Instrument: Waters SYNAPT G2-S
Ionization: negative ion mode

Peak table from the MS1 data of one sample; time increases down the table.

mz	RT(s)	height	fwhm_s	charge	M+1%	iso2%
453.176	195	6.6e2	13	-	-	-
433.206	195	5.4e2	14	-	-	-
499.153	195	4.5e2	10	-	-	-
449.109	195	4.1e2	10	-	-	-
240.124	196	3.1e3	5	-	-	-
271.155	196	2.7e3	4	-	-	-
346.132	196	1.8e3	6	-	-	-
385.151	196	1.3e3	4	-	-	-
362.166	196	9.6e2	7	-	-	-
463.090	196	8.7e2	12	-	-	-
256.028	196	8.5e2	5	-	-	-
545.002	196	6.4e2	4	-	-	-
348.175	196	5.6e2	8	-	-	-
229.108	196	4.9e2	7	-	-	-
167.072	196	3.5e2	13	-	-	-
301.003	196	3.3e2	36	-	-	-
443.063	197	5.2e3	6	-	-	-
267.030	197	4.4e3	5	1	23	-
607.132	197	4.2e3	6	1	29	8
575.146	197	3.7e3	5	-	-	-
541.031	197	1.7e3	7	1	36	-
705.099	197	1.5e3	5	1	18	-
503.122	197	1.3e3	4	-	-	-
423.059	197	1.3e3	4	-	-	-
535.109	197	9.7e2	8	-	-	-
333.156	197	8.7e2	4	-	-	-
563.013	197	7.8e2	6	-	-	-
193.035	197	6.0e2	10	-	-	-
284.151	197	3.8e2	5	-	-	-
523.149	197	3.6e2	15	-	-	-
410.226	197	3.5e2	7	-	-	-
433.114	198	3.7e3	5	1	22	-
435.224	198	2.2e3	6	-	-	-
180.912	198	1.0e3	40	-	-	-
625.143	198	1.0e3	12	1	42	-
389.182	198	8.6e2	7	-	-	-
475.092	198	8.1e2	6	-	-	-
547.111	198	4.8e2	9	-	-	-
558.137	198	4.6e2	31	-	-	-
409.077	198	4.3e2	8	-	-	-
213.005	198	4.1e2	21	-	-	-
196.885	198	3.7e2	12	-	-	-
413.184	198	3.3e2	10	-	-	-
359.135	200	4.9e3	4	-	-	-
258.135	200	2.1e3	5	-	-	-
559.041	200	8.1e2	10	-	-	-
723.110	200	6.4e2	11	-	-	-
336.149	200	5.2e2	8	-	-	-
278.880	200	4.4e2	8	-	-	-
399.131	200	4.2e2	9	-	-	-
325.093	200	3.8e2	10	-	-	-
633.083	200	3.7e2	9	-	-	-
299.150	200	3.7e2	5	-	-	-
419.100	201	3.6e3	4	-	-	-
477.104	201	1.1e3	5	1	36	-
252.034	201	1.0e3	15	-	-	-
172.077	201	8.2e2	17	-	-	-
407.193	201	7.0e2	10	-	-	-
270.060	201	7.0e2	10	-	-	-
287.187	201	5.6e2	7	-	-	-
441.086	201	4.3e2	15	-	-	-
763.251	201	4.0e2	6	-	-	-
425.183	202	9.5e2	4	-	-	-
429.213	202	6.8e2	10	-	-	-
447.224	202	4.0e2	16	-	-	-
277.002	202	3.6e2	11	-	-	-
229.018	202	3.5e2	53	-	-	-
237.040	203	3.7e3	5	-	-	-
356.990	203	3.7e3	4	1	17	-
277.129	203	2.8e3	6	1	21	-
497.071	203	2.5e3	3	-	-	-
383.134	203	1.6e3	5	-	-	-
248.093	203	1.6e3	4	-	-	-
336.966	203	1.4e3	4	-	-	-
481.100	203	1.2e3	5	-	-	-
240.979	203	1.1e3	5	-	-	-
285.040	203	9.7e2	6	-	-	-
301.145	203	9.0e2	3	-	-	-
478.078	203	8.6e2	5	-	-	-
115.003	203	6.2e2	3	-	-	-
613.101	203	5.6e2	4	-	-	-
545.164	203	5.2e2	6	-	-	-
372.168	203	3.8e2	4	-	-	-
289.004	203	3.7e2	11	-	-	-
326.032	204	4.8e3	5	-	-	-
597.127	204	3.4e3	5	-	-	-
461.109	204	3.2e3	4	1	33	-
388.181	204	2.0e3	5	-	-	-
466.114	204	1.7e3	4	1	32	-
201.113	204	1.6e3	5	-	-	-
557.135	204	1.4e3	54	-	-	-
270.047	204	7.5e2	6	-	-	-
380.929	204	4.6e2	6	-	-	-
502.019	205	3.9e3	5	1	33	-
197.081	205	2.6e3	3	-	-	-
377.197	205	2.4e3	8	1	27	-
113.024	205	2.1e3	5	-	-	-
331.140	205	1.7e3	4	-	-	-
459.092	205	1.6e3	5	-	-	-
362.161	205	1.0e3	16	-	-	-
